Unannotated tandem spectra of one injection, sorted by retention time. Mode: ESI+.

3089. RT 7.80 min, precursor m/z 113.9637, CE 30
# Big peaks [> 40 %]
68.1777 / 97.4202 / 97.4265
# Mid-size peaks [10–40 %]
67.3206 / 95.3797 / 100.9008

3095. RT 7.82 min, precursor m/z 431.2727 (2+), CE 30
# Big peaks [> 40 %]
87.0442 / 89.0598 / 133.0859
# Mid-size peaks [10–40 %]
67.7901 / 73.0291 / 80.0547 / 131.0705 / 177.1126 / 413.7542
# Small peaks [≤ 10 %]
67.7942 / 73.0654 / 88.0476 / 90.0631 / 95.0494 / 97.4251 / 102.0676 / 103.0391 / 113.0600 / 117.0913 / 134.0893 / 157.0860 / 175.0969 / 206.6307 / 207.6396 / 219.1230 / 221.1386 / 228.6442 / 229.6517 / 243.1521 / 250.6572 / 265.1637 / 272.6700 / 405.2405 / 414.2548 / 564.3544 / 606.3702

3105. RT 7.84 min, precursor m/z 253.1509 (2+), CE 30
# Big peaks [> 40 %]
85.0285 / 98.9840 / 155.6041 / 162.6118
# Mid-size peaks [10–40 %]
60.0815 / 67.0548 / 69.0703 / 76.0221 / 81.0702 / 83.0856 / 95.0852 / 109.1013 / 121.1012 / 122.0269 / 144.1017 / 148.5960 / 162.1126 / 163.1138 / 183.6355 / 258.1701 / 260.1479 / 384.2740
# Small peaks [≤ 10 %]
55.0550 / 59.0500 / 105.0005 / 107.0855 / 108.0892 / 111.5112 / 156.1063 / 168.1381 / 184.1373 / 197.1175 / 223.1689 / 272.1860 / 286.2012 / 385.2798

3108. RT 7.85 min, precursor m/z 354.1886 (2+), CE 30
# Big peaks [> 40 %]
59.0498 / 87.0441 / 89.0598 / 103.0389
# Mid-size peaks [10–40 %]
73.0289 / 103.0754 / 131.0699 / 133.0857 / 177.1117
# Small peaks [≤ 10 %]
52.3283 / 54.4161 / 64.1977 / 71.1595 / 76.1528 / 80.0547 / 91.2672 / 102.0678 / 121.9203 / 129.0547 / 155.0988 / 159.2412 / 162.0900 / 168.7726 / 184.1012 / 185.1264 / 191.0917 / 199.1255 / 213.6069 / 285.0888 / 309.1938 / 421.0678 / 470.8589

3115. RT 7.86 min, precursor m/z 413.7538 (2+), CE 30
# Big peaks [> 40 %]
87.0442 / 89.0598 / 133.0860
# Mid-size peaks [10–40 %]
59.0498 / 73.0290 / 101.0597 / 177.1124
# Small peaks [≤ 10 %]
68.2168 / 69.0340 / 73.0654 / 80.0548 / 88.0475 / 90.0633 / 97.4223 / 102.0677 / 103.0389 / 103.0754 / 107.0703 / 113.0596 / 117.0911 / 124.0810 / 131.0703 / 134.0894 / 145.0497 / 175.0603 / 175.0968 / 199.1252 / 207.6388 / 219.0862 / 219.1232 / 221.1386 / 239.1492 / 283.1737 / 369.1751 / 397.2070 / 682.9905

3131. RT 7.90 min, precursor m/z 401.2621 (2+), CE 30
# Big peaks [> 40 %]
89.0597 / 133.0858 / 384.2352
# Mid-size peaks [10–40 %]
73.0288 / 80.0547 / 102.0675 / 177.1120 / 199.1251 / 221.1384 / 384.7368
# Small peaks [≤ 10 %]
58.0419 / 73.0652 / 87.0441 / 90.0630 / 107.0702 / 124.0806 / 130.0861 / 131.0702 / 134.0891 / 146.0938 / 155.0990 / 207.6391 / 221.6401 / 229.6516 / 243.1516 / 243.6534 / 265.1646 / 283.1750 / 340.2096 / 362.2224 / 385.2388 / 392.7485 / 393.2496 / 503.3054 / 547.3320 / 591.3589

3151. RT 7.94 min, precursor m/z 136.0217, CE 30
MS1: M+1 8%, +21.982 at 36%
# Big peaks [> 40 %]
97.4228 / 136.0217
# Mid-size peaks [10–40 %]
54.3331 / 54.7442 / 74.6983 / 75.4846 / 92.5746 / 97.9135 / 118.9370

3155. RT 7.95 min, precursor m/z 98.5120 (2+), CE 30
# Big peaks [> 40 %]
67.8171 / 81.0701
# Mid-size peaks [10–40 %]
57.9354 / 70.0656 / 71.0496 / 72.9376 / 79.0545 / 87.0040 / 88.0042 / 113.9637 / 131.9738
# Small peaks [≤ 10 %]
55.0550 / 57.4515 / 60.5107 / 88.4517 / 90.9381 / 90.9478 / 173.5619

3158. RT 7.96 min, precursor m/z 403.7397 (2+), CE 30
# Big peaks [> 40 %]
89.0597 / 133.0859
# Mid-size peaks [10–40 %]
87.0442 / 166.0896 / 188.1029 / 210.1163 / 395.2267 / 569.3127 / 613.3409 / 657.3685
# Small peaks [≤ 10 %]
67.0160 / 68.1307 / 68.1347 / 73.0289 / 90.0632 / 97.4223 / 99.5597 / 131.0700 / 134.0890 / 144.0767 / 177.1118 / 178.1162 / 188.6051 / 232.1293 / 254.1425 / 276.1553 / 283.1757 / 386.2406 / 395.7273 / 481.2618 / 525.2882 / 570.3194 / 614.3431 / 658.3697 / 701.3875 / 772.2353

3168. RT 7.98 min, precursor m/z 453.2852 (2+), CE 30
# Big peaks [> 40 %]
87.0442 / 89.0598
# Mid-size peaks [10–40 %]
73.0288 / 131.0699 / 133.0860 / 177.1123 / 435.7672
# Small peaks [≤ 10 %]
68.2284 / 68.2322 / 73.0654 / 80.0548 / 80.5562 / 88.0476 / 90.0632 / 97.4253 / 102.0674 / 103.0392 / 113.0600 / 117.0911 / 124.0809 / 175.0963 / 199.1257 / 206.6317 / 219.1230 / 221.1384 / 228.6441 / 229.6521 / 243.1519 / 243.6524 / 250.6577 / 272.6704 / 273.6780 / 294.6839 / 427.2519 / 436.2701 / 696.4393

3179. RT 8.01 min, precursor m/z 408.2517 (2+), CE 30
# Big peaks [> 40 %]
87.0442 / 89.0598 / 103.0390 / 133.0859
# Mid-size peaks [10–40 %]
73.0289 / 131.0702 / 177.1122 / 221.1386 / 382.2198 / 390.7332 / 391.2268
# Small peaks [≤ 10 %]
59.0498 / 73.0653 / 80.0548 / 90.0630 / 102.0676 / 103.0752 / 107.0703 / 109.0572 / 124.0807 / 129.0545 / 147.0652 / 153.0834 / 155.0989 / 175.0965 / 191.0914 / 199.1252 / 207.6386 / 229.6521 / 235.1180 / 243.1516 / 265.1652 / 362.2219 / 382.7217 / 391.7267 / 399.7383

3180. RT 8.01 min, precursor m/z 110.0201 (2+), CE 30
# Big peaks [> 40 %]
68.0311 / 68.0350 / 97.4218
# Mid-size peaks [10–40 %]
118.5028 / 169.8508 / 180.6526 / 193.1637 / 220.3265

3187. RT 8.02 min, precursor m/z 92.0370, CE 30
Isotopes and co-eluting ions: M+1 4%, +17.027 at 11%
# Big peaks [> 40 %]
52.0190 / 89.0022

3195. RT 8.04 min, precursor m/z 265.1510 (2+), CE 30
# Big peaks [> 40 %]
85.0286 / 195.6357
# Mid-size peaks [10–40 %]
60.0814 / 67.0549 / 79.0546 / 81.0701 / 88.0393 / 91.0541 / 93.0698 / 95.0855 / 105.0699 / 107.0856 / 119.0855 / 121.1008 / 133.1013 / 141.5886 / 144.1017 / 154.5965 / 162.1125 / 167.6041 / 174.6122 / 196.1369 / 258.1703 / 364.2480
# Small peaks [≤ 10 %]
55.0549 / 59.0498 / 69.0704 / 86.9902 / 87.0442 / 105.0005 / 121.0651 / 134.1090 / 155.6047 / 161.6047 / 163.1143 / 175.1132

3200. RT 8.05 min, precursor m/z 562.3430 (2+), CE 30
# Big peaks [> 40 %]
87.0441
# Mid-size peaks [10–40 %]
89.0597 / 133.0858 / 545.3167 / 562.3452
# Small peaks [≤ 10 %]
88.0474 / 97.4258 / 103.0388 / 111.0439 / 123.0435 / 131.0705 / 147.0652 / 149.0597 / 175.0965 / 177.1120 / 219.1227 / 221.1391 / 239.1506 / 501.2954 / 545.8190 / 546.3184 / 553.8348

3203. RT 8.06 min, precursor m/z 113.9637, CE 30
# Big peaks [> 40 %]
68.0517 / 97.4218
# Mid-size peaks [10–40 %]
66.0559 / 97.4282

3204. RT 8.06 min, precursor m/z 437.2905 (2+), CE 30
# Big peaks [> 40 %]
89.0597 / 133.0858
# Mid-size peaks [10–40 %]
87.0441 / 103.0389 / 177.1121 / 811.4929 / 828.5153
# Small peaks [≤ 10 %]
68.0297 / 68.0337 / 72.0816 / 73.0290 / 73.0652 / 80.0547 / 90.0628 / 95.1194 / 97.4236 / 102.0674 / 103.0752 / 107.0703 / 109.0571 / 113.0596 / 117.0907 / 130.0863 / 131.0701 / 134.0894 / 147.0649 / 180.1018 / 191.0909 / 219.1213 / 221.1382 / 236.6412 / 303.1694 / 428.7796 / 772.2433 / 812.4885 / 829.5205

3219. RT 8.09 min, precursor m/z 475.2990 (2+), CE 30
# Big peaks [> 40 %]
87.0441 / 89.0597 / 133.0859
# Mid-size peaks [10–40 %]
73.0288 / 177.1118 / 457.7798
# Small peaks [≤ 10 %]
73.0651 / 80.0548 / 85.0288 / 86.0605 / 88.0473 / 90.0631 / 102.0673 / 103.0391 / 113.0597 / 117.0909 / 131.0704 / 134.0887 / 172.9042 / 175.0962 / 219.1230 / 221.1382 / 228.6438 / 243.1509 / 250.6566 / 251.6638 / 265.1652 / 272.6715 / 283.1750 / 356.8900 / 458.2962 / 458.7833 / 475.2949 / 696.4276 / 722.6564 / 860.3594

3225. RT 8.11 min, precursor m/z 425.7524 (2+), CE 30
# Big peaks [> 40 %]
89.0598 / 133.0859
# Mid-size peaks [10–40 %]
87.0442 / 177.1121 / 188.1031 / 210.1165 / 232.1288 / 408.2539 / 417.2406 / 569.3142 / 613.3412 / 657.3663 / 701.3949
# Small peaks [≤ 10 %]
70.6127 / 73.0290 / 73.0653 / 90.0632 / 99.5599 / 131.0708 / 134.0891 / 144.0770 / 166.0901 / 188.6055 / 232.6315 / 254.1430 / 276.1562 / 283.1751 / 407.1319 / 416.7682 / 417.7416 / 525.2870 / 570.3172 / 614.3466 / 658.3687 / 702.3940 / 745.4189

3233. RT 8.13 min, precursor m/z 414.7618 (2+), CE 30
# Big peaks [> 40 %]
89.0598 / 133.0859
# Mid-size peaks [10–40 %]
73.0289 / 80.0548 / 87.0442 / 102.0675 / 177.1122 / 199.1253 / 221.1385
# Small peaks [≤ 10 %]
58.0420 / 73.0653 / 90.0630 / 103.0390 / 107.0702 / 111.0728 / 117.0910 / 124.0806 / 131.0702 / 134.0892 / 146.0938 / 155.0990 / 164.1042 / 175.0962 / 199.6268 / 221.6402 / 229.6517 / 239.1490 / 243.1516 / 265.1647 / 283.1752 / 406.2488 / 406.7522 / 503.3060 / 547.3318 / 591.3580 / 635.3839

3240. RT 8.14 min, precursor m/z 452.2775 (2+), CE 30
# Big peaks [> 40 %]
87.0442 / 89.0598 / 103.0390 / 133.0860
# Mid-size peaks [10–40 %]
67.9698 / 73.0289 / 80.0549 / 97.4247 / 102.0674 / 131.0705 / 177.1119 / 199.1256 / 221.1384 / 404.2329 / 412.7445
# Small peaks [≤ 10 %]
73.0653 / 103.0753 / 107.0703 / 109.0572 / 124.0809 / 129.0548 / 147.0654 / 153.0837 / 155.0992 / 191.0903 / 229.6527 / 243.1512 / 251.6651 / 258.6556 / 413.2452 / 421.7520 / 434.7577 / 435.2539 / 443.7604 / 444.2673 / 772.2227

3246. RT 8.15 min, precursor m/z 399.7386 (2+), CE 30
# Big peaks [> 40 %]
73.0289 / 87.0442 / 89.0598 / 103.0390 / 133.0859
# Mid-size peaks [10–40 %]
59.0497 / 97.4262 / 103.0753 / 147.0656 / 177.1124 / 221.1376
# Small peaks [≤ 10 %]
71.0861 / 73.0653 / 80.0548 / 90.0630 / 101.0598 / 102.0672 / 104.0425 / 107.0701 / 111.0439 / 113.0596 / 124.0808 / 129.0548 / 131.0701 / 134.0898 / 155.0998 / 163.0966 / 175.0966 / 191.0919 / 199.1251 / 235.1174 / 243.1509 / 255.1952 / 279.1447 / 287.6580 / 772.1435

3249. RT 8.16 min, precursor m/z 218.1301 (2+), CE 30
# Big peaks [> 40 %]
58.9956 / 85.0286 / 86.9900
# Mid-size peaks [10–40 %]
57.0705 / 60.0814 / 105.0004 / 162.1126 / 177.0905 / 195.1268 / 258.1701 / 272.1861 / 314.2325
# Small peaks [≤ 10 %]
53.3010 / 69.0703 / 75.9144 / 76.0216 / 83.0858 / 86.0322 / 88.0215 / 111.0802 / 144.1017 / 146.9616 / 148.9771 / 149.0967 / 153.1276 / 166.9872 / 187.0903 / 194.9696 / 199.0969 / 208.0140 / 211.7111 / 213.1137 / 244.1532 / 255.1594 / 273.1897 / 315.2359

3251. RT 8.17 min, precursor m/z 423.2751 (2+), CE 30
# Big peaks [> 40 %]
89.0598 / 133.0858
# Mid-size peaks [10–40 %]
73.0288 / 80.0547 / 87.0442 / 102.0675 / 177.1121 / 221.1384 / 406.2486 / 406.7501 / 414.7618
# Small peaks [≤ 10 %]
73.0653 / 90.0629 / 103.0390 / 107.0703 / 124.0807 / 131.0702 / 134.0893 / 146.0938 / 155.0991 / 164.1048 / 175.0961 / 199.1252 / 199.6274 / 207.6389 / 221.6403 / 229.6517 / 243.1514 / 251.6653 / 265.1647 / 283.1752 / 415.2627 / 547.3311 / 591.3568 / 635.3858 / 652.4135

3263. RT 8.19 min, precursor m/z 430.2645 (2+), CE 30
# Big peaks [> 40 %]
89.0597 / 103.0389 / 133.0858
# Mid-size peaks [10–40 %]
73.0288 / 80.0547 / 87.0441 / 177.1120 / 221.1383 / 413.2381 / 421.7512
# Small peaks [≤ 10 %]
73.0652 / 90.0629 / 102.0675 / 103.0752 / 107.0702 / 109.0572 / 124.0807 / 131.0701 / 134.0891 / 147.0651 / 155.0990 / 175.0964 / 191.0913 / 199.1252 / 207.6385 / 228.1281 / 229.6517 / 235.1176 / 243.1513 / 251.6647 / 265.1645 / 384.2354 / 392.7486 / 404.2329 / 413.7396 / 422.2530

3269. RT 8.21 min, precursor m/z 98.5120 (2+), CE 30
# Big peaks [> 40 %]
81.0701
# Mid-size peaks [10–40 %]
55.0549 / 57.9353 / 70.0657 / 72.9375 / 79.0546 / 87.0041 / 113.9640
# Small peaks [≤ 10 %]
54.7400 / 59.5742 / 64.1488 / 69.2004 / 71.0499 / 90.9479 / 98.5120 / 118.2729 / 131.9740 / 160.5052 / 183.5287

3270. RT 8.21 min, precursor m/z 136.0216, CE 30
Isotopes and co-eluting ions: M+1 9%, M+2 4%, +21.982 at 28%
# Big peaks [> 40 %]
67.9979 / 97.4220 / 136.0218
# Mid-size peaks [10–40 %]
60.7511 / 68.0018

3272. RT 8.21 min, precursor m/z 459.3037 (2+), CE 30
# Big peaks [> 40 %]
89.0598 / 133.0859 / 180.1020 / 303.1703
# Mid-size peaks [10–40 %]
68.0499 / 73.0290 / 87.0442 / 103.0391 / 177.1125 / 855.5132 / 872.5422
# Small peaks [≤ 10 %]
80.0548 / 85.0287 / 90.0630 / 97.4257 / 101.0597 / 103.0755 / 107.0702 / 124.0758 / 130.0862 / 131.0701 / 134.0890 / 147.0652 / 157.0605 / 175.0969 / 178.1154 / 181.1051 / 191.0914 / 221.1383 / 236.6418 / 283.1768 / 304.1736 / 450.7895 / 451.2894 / 856.5232 / 873.5542

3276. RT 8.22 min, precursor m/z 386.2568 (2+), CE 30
# Big peaks [> 40 %]
89.0598 / 133.0858
# Mid-size peaks [10–40 %]
73.0289 / 80.0547 / 87.0441 / 97.4216 / 102.0676 / 124.0807 / 177.1122 / 193.0499 / 199.1253 / 221.1383 / 243.1520 / 340.2098 / 369.2310
# Small peaks [≤ 10 %]
58.0420 / 59.0497 / 73.0651 / 80.5564 / 90.0632 / 97.4285 / 103.0391 / 131.0702 / 146.0936 / 149.0232 / 155.0995 / 199.6266 / 228.1464 / 229.6513 / 230.1537 / 265.1648 / 340.7123 / 369.7333 / 377.7448 / 388.9330 / 772.1390

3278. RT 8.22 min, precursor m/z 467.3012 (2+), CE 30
# Big peaks [> 40 %]
89.0597 / 133.0858
# Mid-size peaks [10–40 %]
73.0288 / 80.0547 / 87.0441 / 177.1119 / 221.1386 / 428.2624 / 436.7747
# Small peaks [≤ 10 %]
68.0331 / 68.0371 / 73.0653 / 90.0629 / 97.4227 / 102.0677 / 103.0392 / 117.0913 / 124.0809 / 131.0701 / 134.0893 / 146.0942 / 147.0651 / 155.0990 / 156.0767 / 199.1256 / 229.6500 / 243.1516 / 265.1632 / 283.1754 / 428.7619 / 437.2759 / 450.2727 / 450.7773 / 458.7857 / 459.2883 / 772.2758

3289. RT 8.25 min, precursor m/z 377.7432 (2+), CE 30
# Big peaks [> 40 %]
73.0290 / 89.0598 / 133.0857 / 177.1121
# Mid-size peaks [10–40 %]
66.5534 / 68.9702 / 80.0551 / 86.9512 / 87.0442 / 97.4257 / 102.0673 / 103.0391 / 106.0357 / 124.0810 / 164.1053 / 199.1255 / 216.3883 / 221.1391 / 250.7035 / 259.0917 / 305.7336 / 406.3950
# Small peaks [≤ 10 %]
54.8687 / 57.4598 / 331.7656

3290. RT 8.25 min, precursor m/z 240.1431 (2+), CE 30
# Big peaks [> 40 %]
57.0705 / 58.9956 / 85.0286 / 86.9900 / 105.0004 / 302.1969 / 358.2589
# Mid-size peaks [10–40 %]
60.0813 / 67.9249 / 71.0859 / 81.0702 / 95.0854 / 97.4226 / 126.0911 / 142.5965 / 145.0496 / 149.6045 / 162.1124 / 178.0740 / 288.1816 / 316.2125 / 359.2601
# Small peaks [≤ 10 %]
67.0548 / 89.0597 / 95.0492 / 99.0802 / 103.0389 / 126.0685 / 144.1020 / 146.0658 / 155.1427 / 169.0682 / 195.1219 / 204.1234 / 244.1547 / 311.1499

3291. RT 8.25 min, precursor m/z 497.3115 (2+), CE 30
# Big peaks [> 40 %]
87.0442 / 89.0598 / 133.0858
# Mid-size peaks [10–40 %]
73.0289 / 177.1118 / 479.7946
# Small peaks [≤ 10 %]
69.0339 / 73.0652 / 80.0548 / 88.0476 / 102.0675 / 103.0388 / 113.0597 / 124.0806 / 131.0703 / 155.0991 / 175.0963 / 199.1257 / 206.6309 / 207.6383 / 219.1228 / 221.1378 / 228.6438 / 229.6520 / 243.1503 / 250.6568 / 251.6636 / 272.6693 / 440.4056 / 470.7859 / 479.2881 / 480.2958 / 480.7989 / 696.4299 / 771.6007 / 788.6833

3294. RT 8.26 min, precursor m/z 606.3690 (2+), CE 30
# Big peaks [> 40 %]
87.0442 / 89.0598
# Mid-size peaks [10–40 %]
133.0859 / 177.1122 / 343.1656 / 589.3444 / 606.3719
# Small peaks [≤ 10 %]
88.0475 / 95.0491 / 97.4225 / 99.0437 / 99.2111 / 103.0391 / 103.0756 / 107.0701 / 111.0444 / 113.0595 / 117.0909 / 131.0699 / 134.0888 / 164.0707 / 175.0972 / 195.1224 / 219.1240 / 221.1392 / 239.1493 / 283.1748 / 331.1759 / 343.2051 / 545.3168 / 567.3350 / 589.8466 / 590.3533 / 597.8544 / 598.3553 / 772.1499

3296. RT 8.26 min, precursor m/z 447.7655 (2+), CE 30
# Big peaks [> 40 %]
89.0598 / 133.0859
# Mid-size peaks [10–40 %]
68.0011 / 87.0442 / 177.1122 / 210.1170 / 232.1299 / 439.2517 / 613.3408 / 657.3665 / 701.3939 / 745.4212
# Small peaks [≤ 10 %]
73.0291 / 90.0632 / 97.4269 / 99.5601 / 103.0390 / 134.0890 / 144.0773 / 149.0238 / 166.0903 / 180.1021 / 188.1032 / 221.1388 / 237.0764 / 254.1431 / 276.1568 / 303.1708 / 430.2636 / 438.7765 / 439.7556 / 525.2891 / 569.3147 / 614.3421 / 658.3693 / 702.3945

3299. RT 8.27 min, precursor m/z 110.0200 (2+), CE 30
# Big peaks [> 40 %]
68.0339
# Mid-size peaks [10–40 %]
55.2340 / 63.3398 / 96.1864 / 97.4219 / 97.4274 / 148.2425 / 181.4222 / 215.4719 / 217.4752

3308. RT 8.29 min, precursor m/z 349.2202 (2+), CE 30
# Big peaks [> 40 %]
73.0288 / 89.0598 / 133.0858
# Mid-size peaks [10–40 %]
80.0549 / 87.0442 / 177.1120 / 221.1378 / 318.1965 / 318.6968
# Small peaks [≤ 10 %]
59.0497 / 68.3682 / 68.3711 / 73.0654 / 74.0321 / 76.1818 / 90.0631 / 97.4248 / 102.0677 / 117.0545 / 124.0810 / 125.7098 / 155.0988 / 160.1234 / 161.0660 / 199.1251 / 205.1076 / 243.1496 / 293.7901 / 326.7101 / 371.2328 / 415.2536 / 459.2803 / 503.3059 / 627.2130 / 680.4055 / 688.2166

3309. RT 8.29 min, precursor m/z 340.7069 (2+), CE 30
# Big peaks [> 40 %]
73.0288 / 89.0597 / 133.0857
# Mid-size peaks [10–40 %]
101.0596 / 121.0283 / 177.1118
# Small peaks [≤ 10 %]
58.0420 / 59.0498 / 71.7570 / 74.0321 / 80.0548 / 87.0442 / 97.4265 / 102.0677 / 107.0703 / 124.0808 / 131.0703 / 134.0889 / 148.8017 / 155.0995 / 164.1048 / 199.1253 / 205.1068 / 219.4891 / 221.0790 / 221.1387 / 318.1957 / 318.4097 / 415.2505 / 459.2787

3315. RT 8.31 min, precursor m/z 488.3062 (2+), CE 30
# Big peaks [> 40 %]
73.0288 / 87.0441 / 89.0598 / 101.0597
# Mid-size peaks [10–40 %]
103.0389 / 133.0859 / 177.1121 / 471.2812
# Small peaks [≤ 10 %]
69.0339 / 88.0478 / 90.0628 / 117.0544 / 117.0910 / 130.0859 / 131.0701 / 134.0891 / 147.0654 / 161.0810 / 191.0915 / 205.1069 / 207.6386 / 221.1382 / 229.6511 / 239.1496 / 249.1332 / 283.1745 / 297.1562 / 413.2366 / 415.2530 / 443.2482 / 444.2531 / 472.2844 / 479.2907 / 479.7902 / 771.7031 / 930.5367

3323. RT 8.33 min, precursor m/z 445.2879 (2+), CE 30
# Big peaks [> 40 %]
89.0597 / 133.0858
# Mid-size peaks [10–40 %]
73.0288 / 80.0547 / 87.0441 / 103.0389 / 177.1122 / 221.1383 / 428.2614 / 436.7746
# Small peaks [≤ 10 %]
73.0653 / 90.0629 / 102.0675 / 107.0701 / 111.0728 / 117.0905 / 124.0806 / 131.0702 / 134.0892 / 146.0939 / 155.0990 / 199.1253 / 207.6384 / 221.6404 / 229.6522 / 239.1496 / 243.1515 / 243.6532 / 251.6648 / 265.1645 / 283.1757 / 428.7635 / 437.2764 / 591.3614 / 635.3858 / 652.4096

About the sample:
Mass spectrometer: Thermo Scientific Q Exactive Plus
